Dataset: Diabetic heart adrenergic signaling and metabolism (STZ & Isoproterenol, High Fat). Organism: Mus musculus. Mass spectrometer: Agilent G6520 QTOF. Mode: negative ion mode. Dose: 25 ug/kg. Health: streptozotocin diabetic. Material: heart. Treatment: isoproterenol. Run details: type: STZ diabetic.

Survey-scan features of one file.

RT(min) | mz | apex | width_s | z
3.78 | 539.270 | 1.6e3 | 18 | -
3.78 | 733.382 | 1.4e3 | 17 | 1
3.78 | 193.119 | 1.3e3 | 16 | -
3.78 | 249.178 | 1.2e3 | 12 | -
3.78 | 219.134 | 1.2e3 | 8 | -
3.78 | 349.208 | 1.2e3 | 9 | -
3.78 | 121.099 | 1.1e3 | 13 | -
3.78 | 679.459 | 7.9e2 | 10 | -
3.80 | 385.187 | 4.2e3 | 13 | -
3.80 | 191.176 | 3.3e3 | 15 | 1
3.80 | 860.529 | 3.2e3 | 42 | 1
3.80 | 875.546 | 2.6e3 | 42 | -
3.80 | 219.132 | 1.3e3 | 15 | -
3.80 | 146.078 | 1.0e3 | 19 | -
3.80 | 960.629 | 9.1e2 | 11 | -
3.80 | 512.319 | 9.1e2 | 13 | -
3.81 | 325.210 | 3.2e3 | 13 | -
3.81 | 95.012 | 3.0e3 | 66 | -
3.81 | 387.196 | 2.5e3 | 13 | -
3.81 | 868.524 | 2.4e3 | 13 | -
3.81 | 411.232 | 1.4e3 | 11 | -
3.81 | 389.209 | 1.2e3 | 8 | -
3.81 | 391.275 | 1.1e3 | 11 | -
3.81 | 286.258 | 9.9e2 | 11 | -
3.81 | 677.442 | 8.2e2 | 11 | -
3.81 | 231.203 | 8.0e2 | 7 | -
3.83 | 349.268 | 1.5e3 | 10 | -
3.83 | 395.214 | 1.2e3 | 15 | -
3.85 | 1159.955 | 1.2e3 | 14 | -
3.85 | 829.533 | 1.1e3 | 24 | -
3.85 | 397.223 | 8.7e2 | 14 | -
3.86 | 959.623 | 1.5e3 | 24 | -
3.86 | 313.214 | 1.0e3 | 7 | -
3.86 | 258.073 | 8.9e2 | 6 | -
3.86 | 499.351 | 8.6e2 | 18 | -
3.86 | 926.474 | 8.2e2 | 18 | -
3.88 | 632.480 | 2.0e3 | 28 | -
3.88 | 775.443 | 1.6e3 | 8 | -
3.88 | 600.229 | 8.7e2 | 9 | -
3.88 | 779.498 | 8.3e2 | 21 | -
3.90 | 259.237 | 3.0e3 | 16 | -
3.90 | 177.160 | 1.0e3 | 18 | -
3.91 | 922.473 | 2.8e3 | 45 | 1
3.91 | 828.528 | 1.8e3 | 38 | -
3.91 | 633.481 | 1.4e3 | 15 | -
3.91 | 201.006 | 1.2e3 | 7 | -
3.91 | 324.290 | 1.1e3 | 14 | -
3.91 | 310.431 | 1.0e3 | 11 | -
3.91 | 364.321 | 9.5e2 | 13 | -
3.91 | 982.432 | 7.8e2 | 9 | -
3.94 | 485.303 | 3.1e3 | 17 | 1
3.94 | 340.202 | 1.1e3 | 13 | -
3.94 | 959.953 | 1.1e3 | 40 | -
3.94 | 231.208 | 1.1e3 | 11 | -
3.94 | 687.393 | 1.0e3 | 12 | -
3.94 | 830.526 | 9.5e2 | 10 | -
3.94 | 179.172 | 9.4e2 | 10 | -
3.94 | 688.400 | 9.0e2 | 6 | -
3.94 | 480.296 | 8.6e2 | 5 | -
3.94 | 1136.797 | 7.8e2 | 10 | -
3.96 | 1132.772 | 4.1e3 | 17 | 1
3.96 | 323.288 | 3.8e3 | 17 | -
3.96 | 868.522 | 2.7e3 | 43 | -
3.96 | 363.315 | 2.5e3 | 16 | -
3.96 | 198.070 | 1.8e3 | 18 | -
3.96 | 687.399 | 1.1e3 | 12 | -
3.96 | 960.630 | 9.2e2 | 4 | -
3.96 | 1121.993 | 8.7e2 | 16 | -
3.96 | 592.350 | 8.6e2 | 9 | -
3.96 | 805.508 | 8.4e2 | 14 | -
3.98 | 874.542 | 4.0e3 | 43 | -
3.98 | 341.207 | 2.2e3 | 20 | -
3.98 | 219.036 | 1.3e3 | 54 | -
3.98 | 607.456 | 8.1e2 | 7 | -
3.98 | 820.524 | 7.9e2 | 8 | -
3.99 | 489.330 | 1.3e3 | 15 | -
3.99 | 120.042 | 1.2e3 | 10 | -
4.01 | 339.200 | 4.1e3 | 20 | -
4.01 | 321.237 | 2.6e3 | 17 | -
4.01 | 243.057 | 1.6e3 | 14 | -
4.03 | 131.031 | 2.1e3 | 33 | -
4.03 | 804.511 | 1.7e3 | 13 | -
4.03 | 210.069 | 1.3e3 | 7 | -
4.03 | 798.512 | 1.2e3 | 22 | -
4.04 | 218.030 | 2.8e3 | 79 | -
4.04 | 821.526 | 1.7e3 | 21 | -
4.04 | 797.514 | 1.4e3 | 44 | -
4.04 | 822.542 | 1.3e3 | 12 | -
4.04 | 1135.786 | 1.2e3 | 14 | -
4.06 | 180.056 | 4.0e3 | 29 | -
4.06 | 584.463 | 1.8e3 | 12 | -
4.06 | 149.042 | 1.5e3 | 25 | -
4.08 | 743.465 | 3.5e3 | 31 | -
4.08 | 101.022 | 2.8e3 | 43 | -
4.08 | 602.471 | 2.4e3 | 22 | -
4.09 | 289.212 | 2.6e3 | 12 | -
4.09 | 379.235 | 1.8e3 | 16 | -
4.11 | 778.503 | 2.6e3 | 25 | -
4.11 | 351.319 | 2.5e3 | 21 | -
4.13 | 347.215 | 2.0e3 | 16 | -
4.13 | 585.473 | 1.9e3 | 16 | -
4.13 | 271.233 | 1.7e3 | 18 | -
4.13 | 804.521 | 1.5e3 | 17 | -
4.13 | 547.160 | 1.2e3 | 24 | -
4.14 | 337.188 | 4.1e3 | 14 | -
4.14 | 71.013 | 2.9e3 | 37 | -
4.14 | 817.548 | 1.7e3 | 6 | -
4.14 | 593.362 | 1.6e3 | 17 | -
4.16 | 261.217 | 2.4e3 | 19 | -
4.16 | 1037.842 | 1.8e3 | 14 | -
4.16 | 744.470 | 1.8e3 | 28 | -
4.16 | 773.510 | 1.7e3 | 9 | -
4.16 | 443.124 | 1.2e3 | 9 | -
4.18 | 418.286 | 4.0e3 | 17 | -
4.18 | 373.227 | 2.4e3 | 16 | -
4.18 | 107.033 | 1.8e3 | 23 | -
4.18 | 592.354 | 1.5e3 | 19 | -
4.18 | 597.416 | 1.2e3 | 9 | -
4.19 | 775.518 | 2.1e3 | 19 | 1
4.19 | 685.383 | 2.1e3 | 26 | 1
4.19 | 1082.757 | 1.9e3 | 17 | 1
4.19 | 491.301 | 1.7e3 | 15 | -
4.19 | 362.232 | 1.6e3 | 20 | -
4.19 | 344.144 | 1.5e3 | 9 | -
4.19 | 579.430 | 1.4e3 | 6 | -
4.19 | 319.223 | 1.4e3 | 13 | -
4.19 | 819.515 | 1.3e3 | 17 | -
4.19 | 827.504 | 1.3e3 | 14 | -
4.19 | 788.514 | 1.2e3 | 15 | -
4.21 | 202.999 | 3.1e3 | 8 | -
4.21 | 848.502 | 2.8e3 | 43 | -
4.21 | 325.304 | 2.7e3 | 23 | -
4.21 | 1070.763 | 2.0e3 | 9 | -
4.23 | 1106.761 | 3.1e3 | 14 | 1
4.23 | 557.445 | 2.9e3 | 10 | 1
4.23 | 850.528 | 2.6e3 | 36 | -
4.23 | 299.241 | 1.6e3 | 8 | -
4.23 | 1060.774 | 1.6e3 | 9 | -
4.23 | 592.853 | 1.1e3 | 7 | -
4.23 | 243.058 | 1.1e3 | 9 | -
4.24 | 1198.197 | 3.2e3 | 12 | 1
4.24 | 762.501 | 2.1e3 | 33 | -
4.26 | 467.309 | 1.9e3 | 9 | -
4.26 | 828.516 | 1.7e3 | 18 | -
4.26 | 237.217 | 1.7e3 | 6 | -
4.26 | 433.271 | 1.5e3 | 7 | -
4.26 | 862.542 | 1.4e3 | 15 | -
4.26 | 947.619 | 1.3e3 | 27 | -
4.26 | 609.363 | 1.2e3 | 23 | 1
4.28 | 784.478 | 3.0e3 | 60 | 1
4.28 | 851.535 | 1.4e3 | 20 | -
4.28 | 176.039 | 1.4e3 | 35 | -
4.28 | 1174.200 | 1.3e3 | 9 | -
4.28 | 902.557 | 8.0e2 | 8 | -
4.29 | 826.505 | 2.0e3 | 31 | -
4.29 | 876.554 | 1.5e3 | 16 | -
4.29 | 468.311 | 9.9e2 | 6 | -
4.29 | 431.258 | 8.8e2 | 7 | -
4.31 | 239.124 | 2.7e3 | 16 | -
4.31 | 174.027 | 2.2e3 | 30 | -
4.31 | 263.196 | 2.2e3 | 8 | -
4.31 | 661.382 | 1.5e3 | 8 | 1
4.31 | 925.480 | 8.7e2 | 17 | -
4.33 | 761.497 | 3.5e3 | 25 | -
4.33 | 198.070 | 2.5e3 | 28 | -
4.33 | 195.134 | 1.3e3 | 15 | -
4.33 | 128.065 | 1.1e3 | 19 | -
4.34 | 345.236 | 3.3e3 | 24 | -
4.34 | 146.079 | 1.2e3 | 30 | -
4.34 | 205.191 | 9.5e2 | 11 | -
4.34 | 898.481 | 7.9e2 | 12 | -
4.36 | 271.109 | 3.6e3 | 14 | -
4.36 | 852.524 | 1.3e3 | 49 | -
4.36 | 219.037 | 1.2e3 | 17 | -
4.36 | 479.166 | 1.1e3 | 63 | -
4.36 | 1172.190 | 9.0e2 | 8 | 1
4.38 | 556.266 | 1.6e3 | 17 | -
4.38 | 310.274 | 1.5e3 | 18 | -
4.38 | 965.978 | 1.2e3 | 9 | -
4.38 | 383.270 | 8.9e2 | 15 | -
4.38 | 343.119 | 8.4e2 | 7 | -
4.38 | 307.077 | 8.2e2 | 15 | -
4.38 | 642.550 | 8.0e2 | 14 | -
4.39 | 359.112 | 1.0e3 | 19 | -
4.39 | 922.603 | 9.3e2 | 40 | -
4.39 | 1038.063 | 8.6e2 | 11 | -
4.41 | 211.075 | 2.2e3 | 141 | -
4.41 | 346.241 | 1.1e3 | 13 | -
4.41 | 719.466 | 9.2e2 | 19 | -
4.43 | 271.222 | 3.5e3 | 14 | 1
4.43 | 93.033 | 1.7e3 | 37 | -
4.43 | 224.060 | 1.3e3 | 18 | -
4.43 | 535.292 | 8.9e2 | 6 | -
4.44 | 555.263 | 3.9e3 | 18 | -
4.44 | 1037.055 | 2.1e3 | 46 | -
4.44 | 156.060 | 2.0e3 | 28 | -
4.44 | 773.516 | 2.0e3 | 36 | -
4.44 | 313.216 | 1.2e3 | 10 | -
4.44 | 557.276 | 1.1e3 | 13 | -
4.44 | 367.341 | 9.1e2 | 9 | -
